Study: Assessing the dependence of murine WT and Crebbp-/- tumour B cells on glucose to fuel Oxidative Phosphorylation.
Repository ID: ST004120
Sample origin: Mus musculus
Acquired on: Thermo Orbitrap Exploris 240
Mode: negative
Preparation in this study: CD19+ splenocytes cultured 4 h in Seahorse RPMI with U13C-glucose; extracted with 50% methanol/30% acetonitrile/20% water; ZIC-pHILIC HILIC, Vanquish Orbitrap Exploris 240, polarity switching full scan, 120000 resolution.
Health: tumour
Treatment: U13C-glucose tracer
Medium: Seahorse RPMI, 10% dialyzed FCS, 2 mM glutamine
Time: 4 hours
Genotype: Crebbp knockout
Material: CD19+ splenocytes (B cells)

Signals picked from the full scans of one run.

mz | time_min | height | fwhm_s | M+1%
304.680 | 5.91 | 1.0e5 | 9 | -
330.861 | 5.91 | 7.5e4 | 13 | -
306.678 | 5.91 | 5.6e4 | 10 | -
252.935 | 5.91 | 5.5e4 | 12 | -
269.961 | 5.91 | 4.5e4 | 14 | -
253.884 | 5.91 | 4.0e4 | 12 | -
254.882 | 5.92 | 3.8e5 | 13 | -
270.946 | 5.92 | 3.8e5 | 14 | -
140.919 | 5.92 | 1.9e5 | 13 | -
142.917 | 5.92 | 1.8e5 | 12 | -
290.007 | 5.92 | 1.3e5 | 12 | -
332.859 | 5.92 | 9.1e4 | 12 | -
290.029 | 5.92 | 8.7e4 | 84 | -
463.127 | 5.92 | 8.3e4 | 14 | -
302.683 | 5.92 | 6.2e4 | 8 | -
222.765 | 5.92 | 4.9e4 | 13 | -
272.944 | 5.94 | 4.2e5 | 14 | 6
252.884 | 5.94 | 3.6e5 | 13 | -
292.005 | 5.94 | 1.3e5 | 14 | -
461.129 | 5.94 | 9.0e4 | 14 | -
254.933 | 5.94 | 5.6e4 | 11 | -
250.037 | 5.95 | 1.8e5 | 123 | -
166.061 | 5.95 | 5.1e4 | 26 | -
224.763 | 5.95 | 4.5e4 | 10 | -
156.078 | 5.98 | 6.4e4 | 10 | -
632.256 | 6.00 | 2.2e5 | 87 | -
74.025 | 6.00 | 1.4e5 | 7 | -
165.058 | 6.00 | 1.1e5 | 13 | -
96.977 | 6.00 | 1.1e5 | 189 | -
151.061 | 6.00 | 7.4e4 | 11 | -
90.971 | 6.00 | 3.9e4 | 52 | -
272.883 | 6.04 | 1.7e5 | 3 | -
254.015 | 6.04 | 1.6e5 | 40 | -
79.957 | 6.04 | 1.1e5 | 28 | -
366.035 | 6.04 | 9.4e4 | 45 | -
236.005 | 6.04 | 5.6e4 | 56 | -
116.929 | 6.06 | 4.7e5 | 4 | -
165.019 | 6.06 | 3.5e5 | 85 | 11
325.144 | 6.06 | 1.8e5 | 12 | 14
195.906 | 6.06 | 1.4e5 | 4 | -
139.007 | 6.08 | 3.8e5 | 151 | -
303.100 | 6.08 | 7.1e4 | 8 | -
343.092 | 6.08 | 5.7e4 | 11 | -
179.035 | 6.08 | 4.1e4 | 62 | -
288.021 | 6.09 | 1.8e5 | 9 | -
251.101 | 6.09 | 4.4e4 | 8 | -
122.968 | 6.11 | 4.9e4 | 6 | -
246.057 | 6.14 | 6.6e5 | 4 | -
98.967 | 6.17 | 4.9e5 | 4 | -
210.932 | 6.18 | 7.4e5 | 5 | -
224.013 | 6.18 | 3.6e5 | 6 | -
435.101 | 6.18 | 8.9e4 | 6 | -
226.010 | 6.18 | 8.5e4 | 6 | -
264.005 | 6.18 | 5.1e4 | 6 | -
437.098 | 6.18 | 4.2e4 | 6 | -
690.215 | 6.18 | 3.8e4 | 4 | -
106.041 | 6.22 | 1.5e5 | 4 | -
165.058 | 6.22 | 1.1e5 | 18 | -
176.826 | 6.22 | 5.7e4 | 15 | -
172.830 | 6.23 | 3.1e5 | 13 | 11
140.072 | 6.23 | 1.3e5 | 145 | -
308.057 | 6.23 | 9.7e4 | 59 | -
191.035 | 6.23 | 5.2e4 | 73 | -
192.023 | 6.23 | 5.1e4 | 52 | -
137.987 | 6.23 | 4.0e4 | 30 | -
523.996 | 6.23 | 3.9e4 | 7 | -
173.829 | 6.23 | 3.7e4 | 12 | -
170.833 | 6.25 | 6.1e5 | 13 | -
300.039 | 6.25 | 1.6e5 | 74 | -
171.832 | 6.25 | 1.0e5 | 12 | -
172.832 | 6.25 | 7.5e4 | 17 | -
329.124 | 6.25 | 7.0e4 | 29 | -
74.962 | 6.25 | 3.8e4 | 20 | -
168.836 | 6.26 | 3.4e5 | 14 | -
310.130 | 6.26 | 1.8e5 | 28 | 19
311.114 | 6.26 | 9.5e4 | 19 | -
216.088 | 6.26 | 6.4e4 | 16 | -
189.077 | 6.26 | 5.7e4 | 13 | -
259.082 | 6.26 | 4.5e4 | 22 | -
217.108 | 6.26 | 4.5e4 | 15 | -
262.079 | 6.26 | 4.1e4 | 10 | -
327.109 | 6.26 | 3.8e4 | 17 | -
208.986 | 6.28 | 4.6e5 | 17 | 7
106.041 | 6.28 | 3.1e5 | 5 | -
294.993 | 6.28 | 2.7e5 | 12 | -
573.062 | 6.28 | 1.2e5 | 15 | -
174.829 | 6.28 | 1.1e5 | 14 | -
136.991 | 6.28 | 1.1e5 | 151 | -
726.192 | 6.28 | 1.1e5 | 15 | -
228.009 | 6.28 | 8.3e4 | 14 | -
293.997 | 6.28 | 8.0e4 | 10 | -
189.040 | 6.28 | 6.0e4 | 25 | -
542.007 | 6.28 | 5.4e4 | 8 | -
91.030 | 6.28 | 4.4e4 | 7 | -
175.061 | 6.28 | 4.3e4 | 164 | -
169.051 | 6.28 | 4.0e4 | 41 | -
240.088 | 6.28 | 3.9e4 | 140 | -
191.056 | 6.28 | 3.7e4 | 35 | -
417.180 | 6.29 | 7.6e5 | 14 | 20
515.104 | 6.29 | 4.0e5 | 15 | 16
